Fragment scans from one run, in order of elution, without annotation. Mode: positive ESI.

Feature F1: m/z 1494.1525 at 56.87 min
734.6667  89
748.6870  13
760.6667  100
774.7142  14
917.6990  5
943.7562  5
1435.1683  5

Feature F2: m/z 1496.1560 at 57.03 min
734.6626  61
735.6782  89
736.6952  44
748.6903  9
749.7047  13
760.7240  63
761.7194  100
762.7104  53
774.6875  9
775.7202  12

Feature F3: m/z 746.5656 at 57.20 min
183.9869  85
184.9933  4
577.6850  3
603.6813  9
604.6627  23
605.6332  100

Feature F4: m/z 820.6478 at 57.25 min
184.0438  94
508.6092  3
635.7667  3
637.7039  7
679.7063  100
761.7181  31
762.7897  8

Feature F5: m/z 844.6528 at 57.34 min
184.0049  40
478.4952  6
658.0140  10
659.7332  91
661.7379  9
703.7166  63
784.7494  12
785.6798  75
786.7280  100
826.8799  17

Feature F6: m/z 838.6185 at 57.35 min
184.0019  100
185.0228  22
186.0126  7
262.0759  7
653.6292  35
756.6694  11
761.7308  6
778.8637  2
779.7871  14
791.7572  11

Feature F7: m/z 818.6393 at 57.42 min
184.0496  62
504.4918  9
552.5360  7
633.6962  54
677.6555  22
758.6765  7
759.6822  51
760.7668  100
775.7127  15
800.9086  6

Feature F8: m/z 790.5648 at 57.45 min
120.9660  9
124.9999  3
164.0084  17
184.0735  100
185.0770  35
186.0778  25
341.3047  5
627.5347  10
649.5171  42
747.4917  5

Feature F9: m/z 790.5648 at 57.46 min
184.0338  83
185.0364  30
186.0204  22
187.1370  5
605.6912  32
627.7394  2
649.6577  98
667.7155  7
731.6500  33
747.6312  100

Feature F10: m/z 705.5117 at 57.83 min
184.0408  100
185.1099  9
365.3911  2
564.7440  8
647.6876  13
649.5986  4
669.8058  3
687.1188  4
687.8754  16

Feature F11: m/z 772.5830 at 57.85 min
184.0226  100
185.1137  3
603.7275  3
629.6733  4
630.7075  13
631.7040  39
712.6364  5
713.6131  4
729.6074  4

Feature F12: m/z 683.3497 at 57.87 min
309.3037  100
340.0429  30
376.4448  3
459.4589  6
515.4547  5
536.5939  4
553.0523  4
627.6216  6
664.7152  8
666.2150  74

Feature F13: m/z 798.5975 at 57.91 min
184.0203  33
414.3381  5
487.3097  3
505.4193  4
656.7662  2
657.6685  20
675.6692  10
739.6035  19
755.6214  100
756.2512  2

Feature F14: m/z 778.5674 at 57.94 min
385.3379  23
386.3463  38
387.3407  20
389.3804  21
390.3371  53
392.3759  85
393.3590  100
394.3528  43
759.6898  21
760.6872  36

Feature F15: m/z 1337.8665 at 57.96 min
756.6909  17
786.7559  73
970.9437  100
971.9380  68
972.8058  35
1116.8716  48
1132.9402  33
1133.9637  82
1135.1017  30
1320.0164  29

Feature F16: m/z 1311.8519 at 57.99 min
427.4653  29
604.8334  32
697.0208  31
760.6633  100
786.8101  33
788.1091  30
872.9699  27
1108.7759  67
1149.8988  31
1294.0209  55

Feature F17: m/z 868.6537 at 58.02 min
184.0448  7
504.4169  6
586.3699  9
683.7388  100
685.5818  25
783.6660  19
808.7143  14
809.5574  32
810.6396  76
850.6346  9

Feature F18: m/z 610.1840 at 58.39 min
149.0451  15
221.0847  28
239.0953  11
266.9994  7
281.0515  17
285.0100  24
299.0622  16
355.0705  100
400.9852  14
415.0373  10

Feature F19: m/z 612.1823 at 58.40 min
149.0450  23
221.0846  35
281.0514  17
285.0099  25
287.0073  17
299.0619  15
355.0705  69
356.0709  47
357.0680  100
402.9830  16

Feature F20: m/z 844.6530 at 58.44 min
184.0771  20
659.7481  100
703.8171  5
721.6728  6
784.7518  3
785.7496  15
786.8380  29
801.8803  3
826.4327  4
827.0467  9

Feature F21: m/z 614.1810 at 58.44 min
149.0450  27
221.0844  28
223.0809  27
287.0070  32
301.0589  22
355.0702  23
356.0708  34
357.0677  100
358.0681  55
359.0654  53

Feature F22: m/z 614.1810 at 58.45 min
283.1039  4
355.1573  23
356.1834  41
357.1451  100
358.1210  62
359.1074  50
373.1909  5
580.1906  5
581.2244  7
596.1155  4

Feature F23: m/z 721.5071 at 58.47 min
184.1198  100
184.8708  5
451.5316  4
580.7738  45
597.7437  15
606.7486  7
663.6078  28
686.0436  3
702.9132  3
704.7598  11

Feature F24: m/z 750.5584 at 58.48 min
120.9664  6
146.9816  10
164.0088  12
184.0734  100
185.0773  22
186.0771  6
387.2890  13
587.5406  11
609.5217  7
707.4966  23

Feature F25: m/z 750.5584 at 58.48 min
183.9883  68
364.2487  39
387.3868  19
390.3671  36
392.3253  17
609.5896  17
625.5553  57
626.6783  43
663.4727  33
707.5538  100

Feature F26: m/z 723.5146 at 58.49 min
146.9819  100
184.0731  39
185.0780  10
551.3223  16
552.3345  23
577.5172  38
599.4988  32
607.3871  8
608.3975  23
697.1976  6

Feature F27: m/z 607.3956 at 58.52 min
383.1417  3
439.2044  26
440.2082  3
495.2669  100
496.2698  13
551.3304  32
552.3342  5
607.3933  3

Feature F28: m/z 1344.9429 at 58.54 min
664.4149  11
665.7676  8
760.7700  100
761.7086  52
769.9297  6
775.0469  7
787.7791  14
1326.8073  9
1327.4736  10
1328.2262  9

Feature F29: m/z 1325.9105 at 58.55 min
327.1664  2
383.1852  3
439.2659  8
495.3538  34
551.4033  28
607.4713  37
663.5904  100

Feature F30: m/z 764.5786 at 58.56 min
102.1276  26
124.9997  8
184.0734  100
185.0769  41
186.0778  38
187.0813  12
236.2377  25
252.2693  8
264.2686  67
282.2791  8

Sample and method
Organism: Homo sapiens
Mass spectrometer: LTQ Orbitrap Velos
Time: 0 h
Method: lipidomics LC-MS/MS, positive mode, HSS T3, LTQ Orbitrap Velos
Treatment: icMERS-CoV infection
Material: primary lung fibroblasts
Title: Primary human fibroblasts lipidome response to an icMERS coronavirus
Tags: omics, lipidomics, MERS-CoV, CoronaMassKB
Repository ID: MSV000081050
